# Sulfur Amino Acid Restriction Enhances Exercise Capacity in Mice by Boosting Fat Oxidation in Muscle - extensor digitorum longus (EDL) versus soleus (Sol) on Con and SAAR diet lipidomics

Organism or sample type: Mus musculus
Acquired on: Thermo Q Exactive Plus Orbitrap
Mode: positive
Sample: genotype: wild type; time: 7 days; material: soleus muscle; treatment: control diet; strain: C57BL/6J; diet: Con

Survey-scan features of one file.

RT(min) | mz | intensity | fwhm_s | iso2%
7.04 | 870.469 | 6.2e5 | 33 | -
7.04 | 530.368 | 5.4e5 | 64 | -
7.04 | 868.490 | 5.3e5 | 39 | -
7.04 | 544.384 | 5.0e5 | 72 | -
7.04 | 854.474 | 4.5e5 | 29 | -
7.04 | 602.389 | 4.2e5 | 45 | -
7.04 | 351.300 | 4.0e5 | 6 | -
7.04 | 611.303 | 3.3e5 | 12 | -
7.07 | 320.206 | 2.6e6 | 8 | -
7.07 | 430.258 | 5.2e5 | 7 | -
7.07 | 556.384 | 4.4e5 | 65 | -
7.07 | 558.400 | 3.4e5 | 8 | -
7.07 | 346.258 | 3.3e5 | 14 | -
7.09 | 389.185 | 1.9e6 | 8 | -
7.09 | 375.206 | 1.8e6 | 8 | -
7.09 | 477.335 | 8.8e5 | 57 | -
7.09 | 458.180 | 8.0e5 | 18 | -
7.09 | 259.133 | 6.5e5 | 7 | -
7.09 | 349.236 | 5.5e5 | 50 | -
7.09 | 393.262 | 3.9e5 | 64 | -
7.11 | 271.205 | 2.3e6 | 83 | -
7.11 | 271.169 | 1.7e6 | 10 | -
7.11 | 253.195 | 1.0e6 | 12 | -
7.11 | 392.276 | 5.0e5 | 8 | -
7.11 | 309.148 | 4.8e5 | 6 | -
7.11 | 451.273 | 4.7e5 | 7 | -
7.11 | 443.263 | 3.6e5 | 15 | -
7.11 | 350.232 | 3.3e5 | 24 | -
7.11 | 423.273 | 3.3e5 | 14 | -
7.14 | 291.231 | 3.1e6 | 14 | -
7.14 | 301.179 | 1.5e6 | 11 | -
7.14 | 281.174 | 1.4e6 | 15 | -
7.14 | 267.122 | 4.2e5 | 6 | -
7.14 | 449.250 | 4.0e5 | 7 | -
7.14 | 391.245 | 3.6e5 | 13 | -
7.16 | 376.284 | 2.8e6 | 11 | -
7.16 | 315.135 | 1.7e6 | 10 | -
7.16 | 352.248 | 1.3e6 | 17 | -
7.16 | 259.169 | 1.3e6 | 17 | -
7.16 | 358.294 | 1.1e6 | 11 | -
7.16 | 342.299 | 1.1e6 | 10 | -
7.16 | 790.587 | 1.0e6 | 12 | -
7.16 | 300.203 | 8.2e5 | 19 | -
7.16 | 304.284 | 7.2e5 | 14 | -
7.16 | 440.263 | 5.1e5 | 6 | -
7.16 | 344.162 | 5.1e5 | 8 | -
7.16 | 669.344 | 3.6e5 | 11 | -
7.16 | 253.158 | 3.3e5 | 8 | -
7.16 | 960.500 | 3.1e5 | 10 | -
7.16 | 597.324 | 3.0e5 | 6 | -
7.18 | 322.237 | 1.7e6 | 11 | -
7.18 | 298.346 | 1.5e6 | 10 | -
7.18 | 261.221 | 1.0e6 | 21 | -
7.18 | 396.346 | 9.1e5 | 10 | -
7.18 | 570.378 | 9.0e5 | 7 | -
7.18 | 370.330 | 5.9e5 | 10 | -
7.18 | 384.346 | 4.9e5 | 11 | -
7.18 | 429.180 | 4.1e5 | 6 | -
7.18 | 407.240 | 3.1e5 | 26 | -
7.20 | 343.190 | 1.1e6 | 11 | -
7.20 | 496.311 | 6.3e5 | 28 | -
7.20 | 844.573 | 4.1e5 | 7 | -
7.20 | 866.585 | 3.7e5 | 8 | -
7.20 | 889.100 | 3.0e5 | 8 | -
7.20 | 498.306 | 3.0e5 | 14 | -
7.23 | 285.184 | 2.2e6 | 35 | -
7.23 | 267.174 | 2.1e6 | 11 | -
7.23 | 363.206 | 1.1e6 | 10 | -
7.23 | 886.464 | 5.3e5 | 14 | -
7.23 | 762.463 | 3.1e5 | 38 | -
7.25 | 287.163 | 3.2e6 | 11 | -
7.25 | 484.254 | 2.2e6 | 8 | -
7.25 | 283.168 | 2.1e6 | 10 | -
7.25 | 305.211 | 1.5e6 | 79 | -
7.25 | 365.268 | 1.1e6 | 14 | -
7.25 | 426.284 | 6.9e5 | 58 | -
7.25 | 259.205 | 6.5e5 | 100 | -
7.25 | 341.268 | 6.5e5 | 14 | -
7.25 | 411.273 | 4.7e5 | 38 | -
7.25 | 558.421 | 4.5e5 | 8 | -
7.25 | 265.158 | 4.4e5 | 7 | -
7.25 | 361.190 | 3.7e5 | 6 | -
7.25 | 454.316 | 3.4e5 | 26 | -
7.25 | 591.357 | 3.2e5 | 8 | -
7.27 | 335.221 | 2.0e6 | 72 | -
7.27 | 438.321 | 7.5e5 | 17 | -
7.27 | 848.629 | 6.7e5 | 11 | -
7.27 | 514.373 | 5.6e5 | 68 | -
7.27 | 406.279 | 5.2e5 | 33 | -
7.27 | 778.533 | 4.1e5 | 10 | -
7.27 | 512.394 | 3.9e5 | 79 | -
7.27 | 618.384 | 3.5e5 | 15 | -
7.27 | 578.389 | 3.4e5 | 13 | -
7.27 | 425.289 | 3.4e5 | 47 | -
7.27 | 600.410 | 3.3e5 | 49 | -
7.27 | 604.405 | 3.2e5 | 17 | -
7.27 | 888.598 | 3.2e5 | 7 | -
7.27 | 329.208 | 3.1e5 | 7 | -
7.27 | 618.420 | 3.1e5 | 40 | -
7.27 | 379.246 | 3.0e5 | 39 | -
